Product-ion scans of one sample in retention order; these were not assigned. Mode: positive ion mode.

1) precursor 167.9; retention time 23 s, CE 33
168.0|4  151.1|58  149.9|100  148.9|36  148.1|3  141.0|1  140.0|20  138.8|11  135.7|3  134.8|6  132.9|1  131.8|3  130.9|4  129.8|1  125.1|2  123.0|8  122.1|12  120.9|29  117.1|2  110.9|2  108.9|1  107.0|3  101.8|1  85.0|4  83.9|9

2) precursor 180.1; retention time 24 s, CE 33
180.1|3  162.9|100  162.0|28  160.9|15  153.1|1  152.1|3  151.0|7  150.1|1  149.2|1  148.0|2  146.9|5  145.1|1  144.1|1  137.0|2  136.1|1  135.0|24  133.9|91  133.0|80  131.9|9  122.9|5  121.0|1

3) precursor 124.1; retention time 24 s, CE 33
124.0|52  106.8|100  105.9|4  94.9|2  78.9|2  67.8|7  56.9|2

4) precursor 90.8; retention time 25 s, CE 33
90.9|100  73.9|3  72.9|10  61.8|7

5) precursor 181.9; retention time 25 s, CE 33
180.2|1  165.1|3  163.8|23  162.9|6  162.0|4  160.9|2  153.0|2  148.8|1  136.0|6  135.0|40  134.0|100  133.0|51

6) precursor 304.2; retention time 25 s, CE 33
286.9|100  286.2|11  285.1|2  199.0|17  111.1|1

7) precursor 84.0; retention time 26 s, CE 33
83.8|100  74.0|1

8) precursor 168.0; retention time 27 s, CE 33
168.0|3  152.0|1  151.1|50  149.8|100  149.0|34  140.0|14  139.0|9  136.1|1  135.0|4  132.0|3  131.0|3  130.0|2  126.1|1  125.1|2  123.0|8  122.0|13  120.9|29  120.0|1  111.0|1  109.0|1  107.0|2  104.9|2  101.9|1  85.0|4  83.9|7

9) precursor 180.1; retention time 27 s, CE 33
180.2|2  163.0|100  162.0|17  161.0|13  152.0|2  150.9|6  147.9|1  146.8|4  145.1|2  137.1|1  136.0|1  135.0|17  134.1|68  133.0|55  132.0|7  123.0|4

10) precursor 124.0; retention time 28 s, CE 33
124.0|60  106.8|100  106.1|6  94.9|3  81.0|1  78.9|1  67.9|8  56.9|1

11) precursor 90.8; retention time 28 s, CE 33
90.9|100  72.9|9  72.0|2  61.9|5

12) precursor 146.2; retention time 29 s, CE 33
146.0|6  129.1|100  128.1|4  127.0|7  112.0|13  75.0|25  72.0|46  57.8|3

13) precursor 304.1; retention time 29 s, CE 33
287.1|100  286.4|47  199.2|23  111.0|3

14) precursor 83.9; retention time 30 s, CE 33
83.8|100  56.0|1

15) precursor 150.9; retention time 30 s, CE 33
150.9|16  132.9|100  132.3|24  131.2|2  123.1|19  122.0|3

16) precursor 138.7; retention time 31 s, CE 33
130.2|1  129.5|18  127.0|2  122.0|3  121.0|100  119.8|40  117.9|1  111.0|12  109.9|11  108.9|5  106.8|1  100.8|3  97.0|4  96.1|4  95.0|7  94.0|5  93.0|10  82.9|6  80.8|2  68.8|12  67.0|1

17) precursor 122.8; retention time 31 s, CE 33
122.9|8  104.8|100

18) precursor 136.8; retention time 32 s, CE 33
136.9|100  118.8|26  117.8|89  109.1|17  107.9|8  104.0|4  94.9|6  92.8|38  90.9|6  89.9|6  81.0|2

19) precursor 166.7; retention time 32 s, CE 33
166.9|10  157.0|2  156.4|2  152.8|2  151.3|1  150.0|1  149.0|91  147.9|100  139.0|18  138.0|5  135.0|26  134.0|6  129.9|1  125.0|1  124.0|1  123.0|11  122.0|3  120.9|11  120.0|6  118.8|1  109.1|1  101.0|1  84.8|1  80.9|1

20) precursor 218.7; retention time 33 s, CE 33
218.7|48  200.9|100

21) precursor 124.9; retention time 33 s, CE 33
125.1|72  106.8|100  106.0|14  98.9|2  97.7|3  97.0|2  94.0|2  92.7|4  85.0|14  82.9|2  80.9|3  67.9|4

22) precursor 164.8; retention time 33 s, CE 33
164.9|12  150.9|1  149.9|2  147.0|100  146.0|10  137.0|2  135.9|1  134.0|2  132.9|20  132.0|15  130.9|6  123.0|1  120.8|3  119.0|2  117.8|2  107.0|6  106.0|2

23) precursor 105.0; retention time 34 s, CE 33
104.9|45  86.8|100

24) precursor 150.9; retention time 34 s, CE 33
150.8|9  132.8|100

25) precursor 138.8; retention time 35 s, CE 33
138.9|52  129.4|33  126.9|10  122.0|7  120.9|100  119.9|44  110.8|13  110.0|9  108.9|17  100.9|2  98.9|5  96.9|3  96.0|3  95.0|8  93.9|11  92.7|49  82.8|12  80.9|4  68.7|11  67.0|1

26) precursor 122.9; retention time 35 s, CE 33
122.9|14  104.8|100

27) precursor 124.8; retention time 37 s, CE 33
124.7|100  108.1|1  106.9|7  105.9|8  82.1|1

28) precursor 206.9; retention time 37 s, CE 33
122.8|100

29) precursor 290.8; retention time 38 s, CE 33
206.9|100  122.9|2

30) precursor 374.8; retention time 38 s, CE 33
290.9|100  206.9|2

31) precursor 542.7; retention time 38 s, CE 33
458.6|100  457.9|8  374.8|7  290.9|19  206.9|2

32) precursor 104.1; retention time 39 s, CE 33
104.0|100

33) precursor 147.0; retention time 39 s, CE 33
129.9|100  100.9|1

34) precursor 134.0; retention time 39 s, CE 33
134.1|6  115.9|100  114.9|1  87.8|27  86.9|22

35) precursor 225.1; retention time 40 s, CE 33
163.1|1  124.9|6  123.9|93  103.0|4  102.0|100  74.0|3

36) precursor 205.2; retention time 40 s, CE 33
188.0|5  187.1|100  186.1|10  170.2|26  169.5|16

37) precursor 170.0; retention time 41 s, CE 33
170.0|4  156.0|3  153.0|6  151.9|100  151.0|30  150.0|2  142.0|9  141.1|44  134.0|5  133.1|4  125.1|3  124.0|3  123.0|11  109.1|2  107.0|1  101.9|6  99.3|1  95.0|2  89.0|8  88.0|3  79.0|1  77.9|40  73.7|14  72.0|17  56.0|2

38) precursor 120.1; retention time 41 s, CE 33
120.0|44  101.9|100  100.9|1  73.9|87

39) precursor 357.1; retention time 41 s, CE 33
340.3|1  339.2|100  338.4|34  170.1|7  152.0|1

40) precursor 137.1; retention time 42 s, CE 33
137.0|11  118.9|100  117.9|2  108.7|17  108.0|1  101.0|1  100.0|2  94.9|1  93.0|4  90.9|40  81.0|1

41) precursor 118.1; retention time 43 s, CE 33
117.9|100  100.9|5  99.9|50  99.0|1  86.8|11

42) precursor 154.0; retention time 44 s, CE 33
136.9|100  135.2|3

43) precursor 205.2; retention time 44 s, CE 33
188.0|5  187.0|100  186.0|15  170.0|41  168.4|2  159.1|1  158.1|3  148.9|1

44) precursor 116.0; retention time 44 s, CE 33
115.9|100  96.9|1  84.0|1  69.9|43

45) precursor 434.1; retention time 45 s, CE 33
417.0|100  416.2|14  255.1|54  163.0|2

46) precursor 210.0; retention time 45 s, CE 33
193.0|100

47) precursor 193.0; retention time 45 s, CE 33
175.0|16  174.1|5  164.6|10  156.9|86  147.0|100  139.0|4  129.0|4  94.9|2

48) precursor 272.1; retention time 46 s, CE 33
255.0|100

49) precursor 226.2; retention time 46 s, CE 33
124.8|6  123.9|100  102.9|21  84.9|2

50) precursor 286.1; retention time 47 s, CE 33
269.1|2  251.0|3  123.9|100

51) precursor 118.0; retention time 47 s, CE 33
117.9|75  100.9|100  100.0|20  99.1|1

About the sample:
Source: Nicotiana tabacum
Material: leaf
Method: LC-MS positive ion mode, Thermo LTQ
Strain: White Burley
Project: M-CMV infected Nicotiana tabacum
Accession: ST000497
